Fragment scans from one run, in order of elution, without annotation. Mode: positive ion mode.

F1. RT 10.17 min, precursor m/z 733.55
158.96|7,226.95|9,236.15|4,320.87|4,321.86|5,347.21|5,352.84|4,354.21|4,474.38|6,522.60|7,602.86|4,664.42|4,731.45|6,733.54|100

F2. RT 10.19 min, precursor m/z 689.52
124.94|8,174.94|7,226.95|12,260.13|9,362.93|6,364.83|6,439.34|6,465.21|7,613.04|7,620.91|6,686.60|8,689.33|9,689.52|100,689.61|7

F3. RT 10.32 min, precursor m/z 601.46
135.99|5,158.97|5,215.14|5,226.95|15,263.12|5,465.22|4,502.49|7,518.33|5,537.77|5,560.20|4,598.91|4,599.47|5,601.46|100,601.54|5

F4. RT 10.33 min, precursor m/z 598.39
158.97|39,169.20|49,226.95|100,345.92|40,373.19|49,430.91|38,465.23|46,502.50|71,531.35|42,562.39|38,579.45|42,596.50|98,598.40|45,598.57|44

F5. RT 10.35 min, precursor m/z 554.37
238.90|60,255.29|60,282.31|61,284.30|61,311.29|60,420.88|55,441.53|72,484.86|55,510.31|55,510.47|77,527.99|69,551.61|56,552.64|56,554.37|100

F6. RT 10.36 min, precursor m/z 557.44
226.95|9,235.13|3,273.15|3,284.30|4,288.92|3,292.87|4,352.90|4,354.89|4,422.88|3,553.90|4,554.37|15,554.87|4,555.38|6,557.44|100

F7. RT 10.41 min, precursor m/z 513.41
184.89|5,226.95|11,243.94|4,306.89|6,308.89|5,309.89|4,338.32|5,376.95|5,509.61|4,510.34|18,510.53|4,510.57|5,513.31|4,513.41|100

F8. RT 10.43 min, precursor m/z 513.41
203.69|6,226.95|17,240.94|6,243.94|6,306.90|14,310.88|10,445.86|7,453.78|9,510.34|10,510.55|10,510.84|9,511.32|7,511.56|10,513.41|100

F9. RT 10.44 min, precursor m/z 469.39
200.96|6,268.82|5,268.94|5,268.96|7,318.78|6,400.96|5,455.32|6,466.32|6,466.54|9,466.81|5,467.36|5,467.55|5,467.79|8,469.39|100

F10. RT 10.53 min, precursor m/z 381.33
105.07|8,106.95|6,113.12|7,145.95|6,176.94|7,250.82|9,283.26|7,311.13|7,320.83|7,353.52|8,360.23|6,378.84|7,381.26|10,381.33|100

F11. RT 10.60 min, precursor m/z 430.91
51.87|4,158.96|18,210.12|3,226.95|100,227.95|10,228.95|4,252.88|6,320.87|5,362.93|8,365.02|4,425.88|4,428.30|4,431.04|4,431.18|5

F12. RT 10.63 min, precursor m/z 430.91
109.09|7,158.97|20,159.97|9,184.89|7,226.95|100,245.06|6,294.94|12,320.87|7,362.92|8,368.96|6,392.37|6,428.22|9,428.39|6,431.18|9

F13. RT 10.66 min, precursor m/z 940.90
156.99|11,158.96|21,226.95|46,243.94|10,311.94|10,362.94|19,406.78|10,420.81|10,430.91|13,522.60|100,523.60|87,524.60|25,772.48|11,808.80|10

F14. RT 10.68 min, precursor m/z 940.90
204.08|7,226.95|20,227.95|7,258.66|6,469.78|6,507.84|6,522.59|100,523.60|42,524.60|18,526.88|6,634.88|6,825.75|6,862.35|7,938.59|6

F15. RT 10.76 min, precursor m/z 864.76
158.96|21,226.95|22,243.94|12,263.20|11,268.26|11,320.86|30,388.85|13,441.30|61,442.30|100,443.30|32,525.82|11,592.24|15,593.28|17,728.78|11

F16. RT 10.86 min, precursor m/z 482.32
189.01|5,243.98|5,256.27|5,320.87|5,404.00|6,411.14|5,440.17|5,441.30|100,442.31|23,442.86|7,443.33|5,479.29|5,480.51|7,482.29|10

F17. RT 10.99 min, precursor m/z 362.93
158.96|100,159.97|6,202.61|7,208.11|7,226.95|98,227.95|11,324.15|6,328.25|7,351.36|7,360.39|8,361.14|16,361.33|15,363.25|15,363.30|7

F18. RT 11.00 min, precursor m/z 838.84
158.96|14,226.95|100,301.22|10,337.49|8,362.92|20,430.91|29,498.91|11,502.89|8,566.90|25,568.89|8,634.87|20,702.86|27,704.61|8,770.91|8

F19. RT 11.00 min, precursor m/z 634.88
158.96|42,226.95|100,227.96|10,258.28|11,292.98|10,294.93|11,362.93|62,430.91|39,430.97|10,498.91|14,520.84|9,567.08|9,567.89|9,633.37|11

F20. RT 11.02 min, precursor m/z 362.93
90.97|4,111.68|3,146.98|4,158.97|48,159.31|5,226.95|100,227.96|14,228.96|4,360.24|4,360.32|4,361.24|3,362.69|4,363.17|4,363.24|5

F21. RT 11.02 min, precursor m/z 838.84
225.20|9,226.95|100,294.95|8,362.93|12,430.91|30,441.30|12,474.94|7,498.90|8,528.58|8,566.89|21,567.88|12,634.88|11,702.86|13,770.85|8

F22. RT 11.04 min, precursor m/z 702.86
158.96|9,226.95|44,247.10|4,362.92|23,430.91|100,431.92|8,498.90|18,502.89|4,566.89|14,569.37|4,634.88|4,670.49|4,699.48|6,702.86|6

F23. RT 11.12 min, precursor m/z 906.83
160.97|10,226.95|100,227.96|15,362.92|23,430.92|36,522.60|11,565.12|10,566.89|13,634.86|21,702.86|24,703.88|10,770.85|25,903.57|10,904.57|11

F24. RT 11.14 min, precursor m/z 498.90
158.96|13,184.90|7,187.09|8,226.95|100,227.96|6,294.94|6,357.18|7,362.93|45,430.92|9,444.36|7,463.77|6,495.57|11,496.58|8,498.82|8

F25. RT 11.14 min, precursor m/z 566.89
105.70|10,145.10|10,158.96|63,176.98|10,226.95|100,277.19|9,294.94|19,301.20|9,362.92|65,363.91|13,430.92|44,437.17|9,498.90|15,526.33|9

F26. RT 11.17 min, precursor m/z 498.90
158.49|8,158.97|26,226.95|100,250.89|6,294.94|7,362.93|15,363.93|8,364.93|6,433.18|7,495.53|10,495.57|9,496.33|11,496.87|7,497.34|6

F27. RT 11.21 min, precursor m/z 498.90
158.96|15,172.12|4,184.89|4,226.54|4,226.95|100,227.95|6,294.94|9,294.98|5,362.93|15,388.84|7,431.91|4,495.57|7,497.31|5,499.27|4

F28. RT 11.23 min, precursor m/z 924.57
158.96|8,226.95|13,228.95|6,362.93|7,509.58|6,537.23|15,538.23|10,613.24|10,645.26|6,677.98|10,790.01|7,922.01|100,923.01|26,924.57|7

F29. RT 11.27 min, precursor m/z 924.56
158.96|4,226.95|14,537.22|10,538.22|9,539.23|6,613.24|6,645.28|5,646.28|7,677.97|4,678.98|5,790.01|12,922.01|100,923.01|34,924.55|4

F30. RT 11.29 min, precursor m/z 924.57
226.95|21,430.91|8,513.76|5,537.22|18,538.23|9,565.96|6,614.24|6,645.27|7,677.98|6,844.79|6,922.01|100,923.01|31,924.57|13,924.75|5

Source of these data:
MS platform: maXis
Run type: blank
Method: LC-ESI-qToF MS/MS, maXis
Project: Cyanobacteria
